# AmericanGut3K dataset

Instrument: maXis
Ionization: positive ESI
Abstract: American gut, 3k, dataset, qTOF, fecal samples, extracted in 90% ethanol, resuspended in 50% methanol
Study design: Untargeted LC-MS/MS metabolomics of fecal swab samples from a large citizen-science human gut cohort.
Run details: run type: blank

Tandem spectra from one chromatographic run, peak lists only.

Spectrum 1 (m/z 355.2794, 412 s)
355.284 100
331.305 19
328.838 7
313.297 19
303.277 7
199.074 7
149.096 7
117.074 11
99.062 10
77.005 14

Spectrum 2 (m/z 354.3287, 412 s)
333.302 35
332.303 54
331.300 100
289.900 45
129.071 38
117.073 33
113.078 36
99.060 43
89.041 25
87.028 35

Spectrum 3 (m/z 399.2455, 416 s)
399.245 100
367.265 20
327.208 28
300.164 24
299.161 37
299.130 22
255.125 25
209.174 18
199.075 35
114.962 20

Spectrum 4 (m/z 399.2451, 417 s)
379.309 25
330.029 25
299.166 100
283.262 36
199.070 66
198.121 28
188.183 25
93.045 40
83.086 33
83.076 24

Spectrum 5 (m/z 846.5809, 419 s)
846.582 100
266.074 8
261.170 8
203.130 21
179.091 6
149.021 12
145.086 7
117.089 6
99.078 6
87.044 39

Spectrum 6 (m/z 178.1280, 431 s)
149.018 39
119.048 100
116.059 43
91.052 41

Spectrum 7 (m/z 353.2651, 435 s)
353.270 74
332.313 12
331.303 100
319.990 12
313.288 22
295.264 11
221.138 17
139.080 14
127.098 13
89.042 17

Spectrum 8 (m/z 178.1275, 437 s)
152.144 21
119.051 100

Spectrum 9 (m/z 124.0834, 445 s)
124.087 100
115.102 9
80.049 4

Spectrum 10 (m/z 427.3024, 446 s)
427.303 100
425.360 10
411.469 8
329.163 7
286.844 8
284.834 13
161.128 8
146.052 8
127.113 8
101.069 7

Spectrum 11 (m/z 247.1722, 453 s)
206.144 4
194.129 6
148.086 13
125.075 6
124.087 100

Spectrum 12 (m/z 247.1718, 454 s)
230.146 4
203.138 5
125.089 12
124.086 100

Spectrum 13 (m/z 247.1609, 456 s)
247.162 13
212.148 7
206.148 5
203.137 7
166.113 5
148.093 8
125.092 10
124.086 100

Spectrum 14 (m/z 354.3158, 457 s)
354.313 53
349.317 11
333.307 14
332.309 10
331.304 100
313.292 24
147.081 12
145.106 10
125.004 10
113.131 10

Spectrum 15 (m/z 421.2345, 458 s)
421.235 100
405.317 10
384.170 6
341.113 7
321.152 7
280.026 8
275.163 13
242.858 8
195.120 21
151.078 6

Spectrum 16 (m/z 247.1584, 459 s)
206.144 8
194.140 8
189.113 7
165.117 7
148.090 9
125.090 17
124.087 100

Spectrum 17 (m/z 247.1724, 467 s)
247.175 19
241.086 8
206.114 9
190.117 10
174.976 10
148.086 14
125.091 31
124.087 100
107.965 10
80.949 8

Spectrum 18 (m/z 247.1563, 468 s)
206.139 13
165.109 5
148.087 7
125.092 8
124.087 100
123.994 5

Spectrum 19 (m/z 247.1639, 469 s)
247.166 27
190.116 4
185.135 7
148.084 6
125.089 11
124.086 100

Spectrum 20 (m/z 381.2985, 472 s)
381.300 100
363.306 5
338.339 20
338.287 7
321.317 7
233.181 9
223.119 11
202.072 7
168.097 9
133.086 7

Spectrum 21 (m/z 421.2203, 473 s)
321.151 55
223.116 100
221.064 67
201.027 67
195.128 65
185.132 53
165.169 65
143.105 65
87.044 67
82.946 63

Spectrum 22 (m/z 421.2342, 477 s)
419.289 59
321.141 91
321.110 46
312.184 51
275.161 42
223.136 59
177.112 49
169.120 49
146.983 100
108.045 54

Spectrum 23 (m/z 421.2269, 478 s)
421.230 100
358.975 6
321.142 18
222.056 5
221.054 7
221.014 7
207.168 8
203.041 6
146.982 7

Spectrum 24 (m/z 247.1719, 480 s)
247.168 23
212.149 6
206.143 9
202.109 6
189.115 4
165.112 7
125.090 12
124.086 100
107.059 5

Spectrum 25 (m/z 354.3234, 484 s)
354.322 64
332.304 52
331.299 100
315.296 15
314.302 15
313.292 27
295.277 15
131.088 15
111.063 15
89.041 21

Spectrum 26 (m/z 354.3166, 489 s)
354.318 71
349.321 9
332.302 27
331.301 100
313.286 23
295.288 8
147.081 8
135.078 9
117.070 13
99.062 9

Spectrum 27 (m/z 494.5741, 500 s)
492.279 49
421.185 60
262.853 75
256.952 51
250.897 53
191.994 51
97.960 49
91.056 49
89.060 96
87.045 100

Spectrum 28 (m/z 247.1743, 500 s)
206.134 5
189.112 5
125.093 10
124.087 100

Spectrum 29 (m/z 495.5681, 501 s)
495.568 100
493.542 28
493.237 36
307.116 25
284.807 39
211.055 15
190.901 25
177.165 23
133.088 20
121.093 19

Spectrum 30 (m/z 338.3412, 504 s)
338.344 100
321.319 27
319.288 6
303.300 15
291.888 6
184.179 7
177.167 8
170.115 7
97.103 6
85.103 12

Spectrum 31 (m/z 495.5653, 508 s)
495.565 100
493.553 21
493.227 15
361.808 19
334.059 14
270.309 18
186.037 19
175.144 13
89.051 17
87.045 13

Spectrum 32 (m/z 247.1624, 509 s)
206.140 8
189.134 6
165.115 4
148.088 11
125.090 10
124.087 100

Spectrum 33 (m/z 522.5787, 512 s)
520.826 24
520.315 28
504.018 20
465.117 30
327.205 17
271.261 17
208.908 22
190.901 100
174.900 21
172.104 17

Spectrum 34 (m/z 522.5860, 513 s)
520.406 18
520.135 16
512.064 23
467.370 16
372.293 21
203.177 18
190.900 100
117.049 16
101.914 18
85.100 20

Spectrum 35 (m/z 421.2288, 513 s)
419.279 69
419.083 27
405.360 22
400.060 38
322.150 27
321.141 100
221.054 65
149.015 21
127.147 24
121.100 28

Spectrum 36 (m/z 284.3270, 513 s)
284.329 100
268.092 10
266.113 9
258.866 12
244.932 11
239.960 8
238.882 11
233.889 11
228.852 10
190.879 11

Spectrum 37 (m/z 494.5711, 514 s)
494.567 100
492.594 8
491.237 7
477.815 11
447.218 9
377.178 6
269.793 6
180.913 7
180.111 15
87.043 18

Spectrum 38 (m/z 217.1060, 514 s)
217.105 100
201.869 6
199.108 10
194.965 5
194.007 10
176.034 7

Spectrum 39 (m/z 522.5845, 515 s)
520.326 21
489.393 22
482.397 21
433.874 21
290.821 22
228.203 25
221.137 31
190.903 100
176.107 23
135.034 35

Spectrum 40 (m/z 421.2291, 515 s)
421.235 100
419.271 19
321.138 14
239.162 10
221.056 29
201.251 8
195.121 14
146.985 17
111.078 7
89.062 9

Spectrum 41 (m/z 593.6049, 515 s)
593.602 54
328.341 14
327.339 13
311.318 27
310.312 100
309.325 15
303.268 9
226.047 9
122.938 9
87.046 10

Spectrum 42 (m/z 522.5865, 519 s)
504.877 25
473.286 24
455.766 21
288.085 30
283.068 22
270.313 44
191.896 28
190.900 100
179.177 23
124.089 20

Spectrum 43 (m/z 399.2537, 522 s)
399.248 70
299.160 88
243.098 10
199.073 100
195.046 6
174.901 6
143.011 12
101.093 20
98.981 13
83.086 6

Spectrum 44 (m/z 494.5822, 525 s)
480.402 55
477.433 31
477.323 31
297.089 30
231.102 31
227.128 43
223.098 43
215.050 36
90.976 30
87.044 100

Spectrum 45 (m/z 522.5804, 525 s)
283.176 51
270.325 35
245.915 29
233.982 36
207.171 39
193.124 30
192.901 30
190.898 100
159.076 32
115.071 27

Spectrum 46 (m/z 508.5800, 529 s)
508.585 100
505.327 10
283.136 5
264.885 6
256.270 7
239.150 8
168.918 6
157.124 10
155.099 7
89.056 5

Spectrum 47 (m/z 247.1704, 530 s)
206.138 6
148.085 15
125.086 12
124.087 100

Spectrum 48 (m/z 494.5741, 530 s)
462.914 100
327.202 68
177.107 73
154.086 95
137.055 75
133.085 92
111.117 70
110.929 82
99.041 88
89.060 65

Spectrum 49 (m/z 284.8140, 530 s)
283.282 72
283.164 69
282.989 53
243.057 100
152.980 44
132.050 53

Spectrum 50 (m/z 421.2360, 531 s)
421.234 100
377.215 3
321.142 11
302.814 3
221.049 3
218.011 3
195.124 10
146.983 5
118.988 3
85.102 8

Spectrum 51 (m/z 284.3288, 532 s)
284.330 100
259.893 6
243.884 4
218.868 5
216.086 5
211.142 5
200.874 5
190.873 6
161.094 4
89.059 4

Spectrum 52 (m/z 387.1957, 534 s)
387.198 100
385.250 28
371.240 5
339.325 6
313.190 5
287.120 5
225.043 7
190.905 7
175.104 6
117.981 6

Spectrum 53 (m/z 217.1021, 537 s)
217.106 100
215.125 12
162.127 10
159.116 8
105.068 8

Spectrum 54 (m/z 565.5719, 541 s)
565.565 76
562.366 10
327.331 18
311.311 12
310.313 90
309.328 13
299.308 13
283.286 34
282.279 100
281.286 11

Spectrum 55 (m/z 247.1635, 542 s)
247.167 17
206.141 4
190.116 7
165.114 11
148.083 4
125.087 7
124.087 100

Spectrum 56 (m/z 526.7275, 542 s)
524.842 21
524.600 75
524.564 14
523.601 100
509.421 23
503.006 14
392.268 12
327.206 13
191.901 14
190.900 39

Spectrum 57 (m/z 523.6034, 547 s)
523.601 100
521.579 6
509.435 5
447.911 5
290.828 5
270.315 7
190.900 36
188.905 7
168.919 6
89.058 7

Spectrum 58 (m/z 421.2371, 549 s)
421.233 100
419.085 3
377.324 4
326.032 3
322.144 5
321.144 12
223.117 5
221.056 7
149.022 4
146.982 19

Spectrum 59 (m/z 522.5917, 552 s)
522.597 100
520.581 2
323.216 2
290.817 2
289.180 2
270.326 3
244.163 2
190.902 16
186.120 2
175.176 2

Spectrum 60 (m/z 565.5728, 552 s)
565.567 100
327.337 20
311.314 20
310.311 82
309.326 20
300.309 5
299.306 18
283.283 10
282.279 91
281.296 12

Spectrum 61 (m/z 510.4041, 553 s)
508.581 100
508.330 7
507.333 10
460.083 8
344.905 8
269.850 10
268.844 10
256.263 13
133.089 15
86.022 12

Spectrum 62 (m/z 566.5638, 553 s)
566.570 61
328.340 6
327.339 19
311.314 21
310.312 93
309.326 23
299.305 19
283.281 20
282.279 100
281.297 26

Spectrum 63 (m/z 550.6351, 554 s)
550.633 100
429.083 6
298.361 9
288.822 7
283.255 7
282.281 8
254.254 6
193.147 6
175.136 6
87.045 6

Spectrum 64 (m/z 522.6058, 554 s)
520.581 26
509.415 9
403.857 8
373.227 11
354.181 13
270.326 13
263.834 10
200.118 18
191.909 14
190.900 100

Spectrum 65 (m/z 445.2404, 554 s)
445.238 100
443.332 50
443.269 14
431.083 11
400.244 13
399.256 55
299.161 15
133.089 14
101.099 11
80.948 14

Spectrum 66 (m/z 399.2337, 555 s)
342.772 9
300.163 12
299.159 100
265.089 7
238.129 8
225.089 13
199.072 63
190.901 15
123.041 7
101.096 18

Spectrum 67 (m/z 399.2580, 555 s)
397.414 8
357.157 8
301.166 8
300.165 18
299.162 64
199.073 100
143.009 9
102.100 7
101.095 25
98.985 10

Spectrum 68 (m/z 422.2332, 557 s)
422.235 100
322.161 10
321.146 50
221.060 16
195.122 21
189.982 10
183.211 11
146.982 27
141.089 13
89.061 21

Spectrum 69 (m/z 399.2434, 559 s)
353.229 13
300.172 12
299.160 92
287.120 9
199.073 100
190.908 10
151.042 7
144.013 7
102.100 8
101.097 55

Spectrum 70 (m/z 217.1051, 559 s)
217.104 100
175.950 4
80.950 14

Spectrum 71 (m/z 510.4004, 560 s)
510.399 7
508.584 100
508.346 9
507.299 5
316.190 5
235.144 5
233.085 6
168.927 5
133.086 6
102.068 5

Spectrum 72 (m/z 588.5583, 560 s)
588.554 100
586.551 4
586.043 5
558.018 6
445.135 4
436.465 4
421.236 10
152.060 5
121.069 4
117.091 6

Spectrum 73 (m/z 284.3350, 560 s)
284.331 100
282.778 5
261.890 5
247.058 8
243.293 8
226.944 7
221.870 11
216.970 8
85.103 9

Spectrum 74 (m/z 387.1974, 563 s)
387.198 100
385.307 18
385.246 13
371.238 15
346.990 11
341.186 16
284.820 24
178.169 11
81.072 11
80.948 15

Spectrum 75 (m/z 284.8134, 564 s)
283.200 49
283.148 45
268.316 77
249.183 53
242.296 49
216.924 43
198.860 43
86.060 53
85.104 100

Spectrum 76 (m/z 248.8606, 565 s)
247.166 25
189.115 10
189.011 5
149.087 5
148.092 9
144.997 5
125.090 21
124.086 100
80.943 7

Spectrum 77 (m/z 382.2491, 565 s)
338.343 44
335.272 53
327.083 47
321.169 83
300.282 39
290.823 40
197.124 44
163.145 40
91.068 56
87.047 100

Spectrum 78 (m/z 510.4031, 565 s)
510.403 32
508.582 100
508.542 16
331.206 9
283.265 9
268.842 11
190.903 18
169.964 10
157.124 14
89.061 12

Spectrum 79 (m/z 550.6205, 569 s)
550.629 100
548.635 6
548.384 6
547.285 8
509.391 7
384.978 6
298.344 12
223.059 11
107.086 7
87.047 8

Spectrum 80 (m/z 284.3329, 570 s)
284.332 100
282.079 4
281.795 5
261.896 5
259.894 4
231.902 4
191.110 5
173.067 7
137.053 4
95.049 5

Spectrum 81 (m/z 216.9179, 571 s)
200.119 30
90.975 100

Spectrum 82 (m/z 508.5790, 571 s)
508.586 100
465.371 12
389.200 11
302.179 9
260.149 11
222.985 10
186.994 11
157.123 9
148.000 10
89.057 16

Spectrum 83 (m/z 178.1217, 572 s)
178.125 100
137.100 7
119.049 34
91.053 5

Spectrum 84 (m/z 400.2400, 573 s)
300.162 22
299.163 100
276.153 7
236.894 7
225.089 14
199.070 78
184.887 7
101.095 33
97.104 9
83.085 12

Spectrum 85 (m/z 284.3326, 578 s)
284.332 100
267.171 6
249.047 7
241.271 5
241.104 6
220.874 7
216.930 11
164.117 5
90.979 8
80.948 15

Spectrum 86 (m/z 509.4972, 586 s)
507.333 48
299.309 62
283.286 58
282.281 83
255.257 59
254.252 100
244.164 43
226.216 62
89.060 96
80.947 46

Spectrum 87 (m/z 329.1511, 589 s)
327.377 48
327.325 24
285.150 24
282.278 46
253.060 22
190.978 25
184.888 23
143.016 37
90.976 100
82.946 20

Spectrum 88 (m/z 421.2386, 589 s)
421.234 100
377.320 3
322.142 3
321.146 10
226.957 2
222.063 4
221.055 4
203.043 4
195.124 3
146.983 2

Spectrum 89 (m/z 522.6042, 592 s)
522.597 100
520.573 5
509.398 3
413.831 2
281.994 2
242.967 2
216.923 2
214.111 2
200.114 2
80.947 3

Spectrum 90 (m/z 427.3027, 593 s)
427.301 100
309.205 8
304.978 5
261.089 8
230.985 8
200.856 5
169.123 5
161.032 5
124.052 8
90.977 18

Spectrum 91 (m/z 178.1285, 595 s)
138.129 29
137.092 36
119.046 100
94.900 41
91.056 46

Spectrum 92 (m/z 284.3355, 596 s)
284.332 100
257.146 5
244.261 4
242.282 4
241.272 5
220.870 5
216.925 17
159.118 6
90.976 5
80.946 14

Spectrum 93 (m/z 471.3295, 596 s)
471.329 100
469.294 11
468.391 5
451.361 10
403.987 5
386.905 6
355.273 8
297.280 10
133.988 6
82.944 6

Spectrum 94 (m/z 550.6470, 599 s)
313.204 41
299.348 43
298.352 51
282.275 63
258.173 44
226.951 69
216.924 68
210.907 41
87.043 100
80.949 70

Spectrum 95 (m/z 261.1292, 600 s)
261.131 100
259.298 10
246.057 9
241.269 8
233.907 11
190.093 7
173.105 6
161.113 12
135.003 9
90.978 6

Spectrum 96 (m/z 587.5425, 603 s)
587.550 100
584.412 7
573.365 6
390.991 6
335.992 6
319.040 7
216.924 6
188.103 7
134.091 6
89.059 6

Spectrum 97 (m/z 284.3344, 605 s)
284.332 100
282.276 3
259.786 5
244.846 4
216.922 17
187.810 4
161.971 5
158.944 3
149.028 5
80.949 23

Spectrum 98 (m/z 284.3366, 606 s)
282.286 15
240.268 18
240.156 14
237.876 14
216.924 53
172.114 17
158.966 16
149.025 14
85.107 21
80.947 100

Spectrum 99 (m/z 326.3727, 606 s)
326.376 100
324.363 37
324.326 8
314.974 7
310.304 8
186.221 7
158.966 32
90.977 27
87.044 12
85.107 9

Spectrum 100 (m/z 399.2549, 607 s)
399.251 100
301.164 7
300.164 15
299.163 79
199.073 44
143.012 6
124.999 5
101.096 17
83.086 5
